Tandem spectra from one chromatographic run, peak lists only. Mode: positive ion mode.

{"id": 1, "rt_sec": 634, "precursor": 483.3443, "peak_list": [[84.078,47],[89.058,50],[126.023,45],[167.074,54],[183.046,78],[225.168,47],[225.857,47],[289.247,54],[303.307,62],[313.275,52],[341.294,125],[341.328,54],[355.220,52],[425.281,62],[449.299,54],[480.337,50],[481.359,352],[483.344,999]]}

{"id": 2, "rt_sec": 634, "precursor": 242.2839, "peak_list": [[200.964,103],[221.892,121],[224.950,112],[242.282,999]]}

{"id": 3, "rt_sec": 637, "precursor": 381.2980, "peak_list": [[159.011,34],[167.036,44],[168.982,29],[171.028,34],[181.057,36],[183.052,37],[185.012,49],[189.004,69],[199.031,37],[217.031,30],[233.090,41],[337.166,35],[339.181,168],[340.187,27],[357.189,87],[358.197,43],[379.286,37],[381.297,999]]}

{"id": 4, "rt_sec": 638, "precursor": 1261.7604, "peak_list": [[126.055,36],[138.055,52],[144.066,35],[186.076,264],[204.086,384],[366.139,999],[367.142,159],[368.147,32],[572.525,58],[1261.767,103]]}

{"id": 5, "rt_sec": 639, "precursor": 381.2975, "peak_list": [[130.999,69],[151.151,79],[189.003,91],[192.991,72],[203.019,98],[209.065,74],[215.013,96],[225.099,72],[283.109,129],[305.294,72],[338.350,72],[339.175,213],[340.187,86],[341.170,112],[357.187,280],[358.200,72],[363.317,76],[381.294,999]]}

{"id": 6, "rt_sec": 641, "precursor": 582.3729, "peak_list": [[106.051,190],[123.115,81],[155.010,90],[166.054,138],[171.124,66],[173.022,159],[184.149,67],[221.154,64],[260.058,202],[365.253,66],[397.367,999],[398.373,205],[410.355,76],[437.345,74],[477.335,198],[564.364,255],[565.369,152],[582.374,687]]}

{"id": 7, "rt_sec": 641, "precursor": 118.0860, "peak_list": [[95.939,103],[118.086,999]]}

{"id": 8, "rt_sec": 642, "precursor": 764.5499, "peak_list": [[126.022,354],[161.133,97],[184.073,999],[185.076,138],[209.127,79],[300.124,93],[319.246,120],[337.252,256],[338.258,231],[355.261,176],[462.263,483],[464.277,84],[480.278,906],[481.281,415],[498.290,404],[499.292,103],[760.592,75],[761.590,240]]}

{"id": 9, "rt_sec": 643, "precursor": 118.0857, "peak_list": [[98.008,139],[118.087,999]]}

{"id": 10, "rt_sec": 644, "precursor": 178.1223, "peak_list": [[119.049,170],[178.124,999]]}

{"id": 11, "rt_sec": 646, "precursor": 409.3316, "peak_list": [[85.100,224],[141.159,220],[151.075,585],[165.091,801],[173.095,229],[177.096,202],[179.109,290],[181.081,352],[187.152,255],[205.117,370],[215.141,238],[265.190,295],[283.202,260],[289.225,238],[321.257,207],[381.205,282],[391.313,370],[409.334,999]]}

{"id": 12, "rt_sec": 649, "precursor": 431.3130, "peak_list": [[92.076,24],[123.041,40],[137.059,43],[179.002,26],[188.101,32],[216.136,49],[221.227,28],[225.075,27],[255.220,28],[268.306,28],[283.088,33],[349.181,50],[367.153,28],[371.223,42],[413.369,25],[418.255,28],[429.357,46],[431.315,999]]}

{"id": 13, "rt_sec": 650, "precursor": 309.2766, "peak_list": [[93.068,509],[156.140,528],[157.127,471],[170.047,490],[179.154,490],[203.181,471],[207.180,509],[237.084,660],[241.216,528],[254.248,509],[265.204,603],[270.286,886],[274.089,999],[275.094,622],[292.057,660],[302.112,490],[307.148,547],[307.709,547]]}

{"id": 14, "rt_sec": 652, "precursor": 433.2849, "peak_list": [[151.074,642],[173.082,94],[188.106,191],[191.115,168],[202.125,206],[205.123,127],[214.114,133],[216.138,260],[231.151,436],[363.210,99],[375.204,204],[379.239,99],[415.355,155],[417.260,191],[418.253,127],[431.285,143],[431.315,252],[433.287,999]]}

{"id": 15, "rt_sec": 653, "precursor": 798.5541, "peak_list": [[124.999,40],[151.074,35],[184.071,185],[308.292,48],[326.310,73],[327.311,32],[520.506,49],[538.516,999],[539.521,230],[540.521,56],[794.607,31],[796.544,43]]}

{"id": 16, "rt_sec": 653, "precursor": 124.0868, "peak_list": [[123.091,154],[123.572,45],[123.705,73],[124.088,999]]}

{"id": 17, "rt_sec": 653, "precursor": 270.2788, "peak_list": [[85.102,73],[156.986,75],[170.986,61],[175.112,75],[181.200,84],[206.114,89],[270.279,999]]}

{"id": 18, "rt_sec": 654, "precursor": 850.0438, "peak_list": [[136.080,59],[173.997,62],[184.071,80],[236.963,74],[258.102,57],[299.928,62],[303.256,74],[385.272,76],[543.955,144],[544.948,57],[591.821,61],[675.977,137],[695.985,88],[808.001,999],[809.012,210],[810.002,66],[847.575,69],[850.048,289]]}

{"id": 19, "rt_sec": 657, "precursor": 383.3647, "peak_list": [[91.054,95],[117.982,83],[119.086,80],[121.101,80],[123.040,80],[123.118,83],[133.100,108],[145.082,118],[201.165,140],[203.176,150],[215.177,83],[257.230,83],[271.248,83],[365.321,86],[378.705,83],[381.311,99],[381.343,188],[383.366,999]]}

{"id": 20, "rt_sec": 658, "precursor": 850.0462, "peak_list": [[117.098,58],[184.073,155],[236.998,52],[272.069,73],[299.739,55],[322.926,50],[474.200,53],[563.961,50],[675.974,172],[705.390,53],[705.532,53],[807.870,73],[808.001,999],[809.011,65],[846.512,53],[846.591,64],[847.567,56],[850.040,481]]}

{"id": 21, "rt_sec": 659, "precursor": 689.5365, "peak_list": [[109.100,155],[119.085,125],[133.096,98],[159.117,177],[161.134,187],[191.104,103],[227.141,214],[229.162,123],[263.230,148],[265.114,128],[282.274,128],[355.261,999],[356.266,322],[357.271,347],[551.509,101],[653.506,428],[654.517,207],[687.521,182]]}

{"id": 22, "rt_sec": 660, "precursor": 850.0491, "peak_list": [[117.095,53],[133.093,70],[148.006,68],[173.133,50],[197.062,48],[292.301,48],[319.930,116],[346.187,56],[385.275,59],[391.930,70],[422.136,50],[563.973,76],[675.982,74],[685.509,53],[808.000,999],[809.003,219],[848.523,62],[850.052,277]]}

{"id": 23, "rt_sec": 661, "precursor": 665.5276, "peak_list": [[252.270,39],[264.266,37],[270.281,55],[294.282,109],[308.296,59],[312.290,91],[326.306,41],[506.501,101],[522.491,389],[523.491,170],[524.503,999],[525.442,50],[525.504,283],[526.504,83],[662.506,82],[663.415,37],[663.509,227],[665.525,352]]}

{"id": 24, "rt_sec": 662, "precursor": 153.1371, "peak_list": [[116.945,80],[153.136,999]]}

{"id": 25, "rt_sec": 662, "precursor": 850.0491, "peak_list": [[148.003,77],[166.089,42],[184.075,91],[308.303,47],[319.931,72],[385.275,116],[502.256,74],[520.274,46],[543.962,51],[563.959,72],[655.974,54],[675.980,57],[684.672,55],[723.516,47],[808.003,999],[809.000,266],[811.465,51],[848.518,140]]}

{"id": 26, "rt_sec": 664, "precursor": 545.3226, "peak_list": [[137.061,296],[165.092,174],[185.081,142],[271.137,33],[272.104,38],[273.190,35],[295.203,31],[357.223,78],[358.236,39],[384.356,37],[406.991,30],[417.378,160],[418.394,57],[419.319,32],[530.044,30],[543.327,34],[543.422,49],[545.325,999]]}

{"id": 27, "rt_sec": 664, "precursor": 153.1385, "peak_list": [[152.115,55],[153.138,999]]}

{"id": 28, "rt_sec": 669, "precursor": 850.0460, "peak_list": [[166.135,48],[175.986,52],[291.221,50],[298.282,64],[385.267,58],[431.946,103],[507.278,63],[594.940,59],[675.983,97],[807.888,55],[808.002,999],[809.001,225],[846.508,80],[846.616,78],[847.510,68],[848.496,76],[848.521,92],[850.051,410]]}

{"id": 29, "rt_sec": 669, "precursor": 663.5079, "peak_list": [[252.274,61],[253.219,56],[271.285,41],[284.299,44],[505.487,40],[522.488,999],[523.488,337],[524.504,53],[645.353,32],[661.971,31],[663.505,248]]}

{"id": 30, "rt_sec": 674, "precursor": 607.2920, "peak_list": [[87.041,44],[145.025,46],[177.052,135],[182.128,62],[184.074,43],[445.201,116],[447.221,66],[459.217,77],[460.229,80],[461.235,131],[462.231,48],[474.231,82],[505.218,88],[506.230,45],[547.275,101],[548.269,145],[605.458,64],[607.291,999]]}

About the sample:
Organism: Mus musculus
Mass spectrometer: Bruker impact HD (Q-TOF)
Run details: time: embryonic day 15.5
Project: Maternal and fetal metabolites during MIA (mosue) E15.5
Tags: pregnancy, microbiome, fetomaternal, E15.5
MassIVE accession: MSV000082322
